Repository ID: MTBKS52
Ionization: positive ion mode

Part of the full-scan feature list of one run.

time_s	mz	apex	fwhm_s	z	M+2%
533	184.990	1.7e1	8	-	-
533	112.515	1.0e1	5	-	-
533	124.957	5.1e0	4	-	-
533	110.522	4.1e0	6	-	-
533	102.091	4.1e0	4	-	-
533	180.980	2.0e0	4	-	-
533	171.992	1.6e1	5	-	-
534	130.010	1.3e1	4	-	-
534	131.968	5.1e0	3	-	-
534	248.875	2.0e0	5	-	-
534	111.521	1.8e1	5	-	-
534	127.972	4.1e0	6	-	-
535	112.520	1.1e1	7	-	-
536	100.512	2.3e1	4	-	-
536	163.998	4.1e0	4	-	-
536	100.015	4.1e0	3	-	-
536	147.965	5.1e0	4	-	-
537	110.019	3.2e1	14	-	-
537	172.000	1.5e1	3	-	-
537	112.960	1.2e1	6	-	-
537	158.005	1.5e1	4	-	-
537	171.995	1.3e1	6	-	-
537	144.982	9.1e0	2	-	-
537	199.978	6.1e0	5	-	-
538	100.076	3.0e0	7	-	-
539	100.510	2.5e1	21	-	-
539	156.967	1.3e1	3	-	-
539	161.971	3.0e0	7	-	-
540	176.974	6.1e0	4	-	-
540	323.045	1.0e1	5	-	-
541	154.988	1.9e1	8	-	-
541	140.961	5.2e0	4	-	-
541	457.149	2.0e0	3	-	-
542	425.134	1.6e1	3	-	-
542	303.886	9.1e0	5	-	-
542	121.066	3.1e1	10	-	-
543	267.125	3.0e1	6	-	-
543	199.987	1.3e1	5	-	-
543	158.004	1.3e1	3	-	-
543	487.104	1.3e1	5	-	-
543	386.192	1.0e1	6	-	-
543	113.019	1.0e1	4	-	-
543	165.991	1.0e1	4	-	-
543	102.036	8.1e0	4	-	-
543	235.013	6.1e0	4	-	-
544	112.087	4.1e0	6	-	-
544	466.226	3.2e1	5	-	-
544	112.518	1.1e1	6	-	-
545	113.012	9.1e0	4	-	-
545	109.516	3.0e0	4	-	-
546	112.960	1.3e1	4	-	-
546	147.073	5.1e0	5	-	-
546	139.988	1.9e1	4	-	-
546	141.002	8.1e0	4	-	-
547	109.026	3.0e0	6	-	-
547	115.963	1.5e1	4	-	-
548	169.980	2.0e1	5	-	-
548	405.211	1.0e1	6	-	-
548	110.522	4.1e0	5	-	-
548	364.056	2.0e0	5	-	-
548	241.889	2.1e1	3	-	-
548	140.959	5.1e0	3	-	-
548	106.074	4.1e0	7	-	-
549	156.967	1.5e1	4	-	-
549	128.037	4.1e0	4	-	-
550	139.991	2.3e1	9	-	-
550	143.961	2.0e1	4	-	-
550	147.068	7.1e0	4	-	-
550	202.976	3.0e0	5	-	-
552	159.968	1.8e1	7	-	-
552	303.889	1.1e1	3	-	-
552	489.113	6.1e0	6	-	-
552	221.057	4.1e0	3	-	-
552	138.960	2.0e0	3	-	-
552	121.068	1.6e1	5	-	-
553	112.517	1.3e1	4	-	-
553	419.226	2.4e1	5	-	-
553	410.171	1.5e1	4	-	-
553	117.965	8.1e0	3	-	-
554	488.260	1.0e1	6	-	-
554	213.906	3.0e0	5	-	-
555	404.210	1.6e1	6	-	-
555	176.972	6.1e0	9	-	-
555	103.955	2.0e0	5	-	-
555	105.072	3.3e1	6	-	-
556	111.521	2.3e1	5	-	-
556	140.959	9.1e0	7	-	-
556	176.979	6.7e0	5	-	-
557	303.892	1.3e1	4	-	-
557	171.993	1.3e1	2	-	-
557	144.989	7.1e0	4	-	-
557	208.940	7.1e0	4	-	-
558	149.018	5.1e0	3	-	-
558	195.910	2.0e0	4	-	-
559	154.990	2.4e1	6	-	-
559	139.986	2.2e1	5	-	-
559	145.927	1.2e1	4	-	-
559	130.011	1.0e1	9	-	-
559	112.963	1.6e1	6	-	-
560	117.936	8.1e0	3	-	-
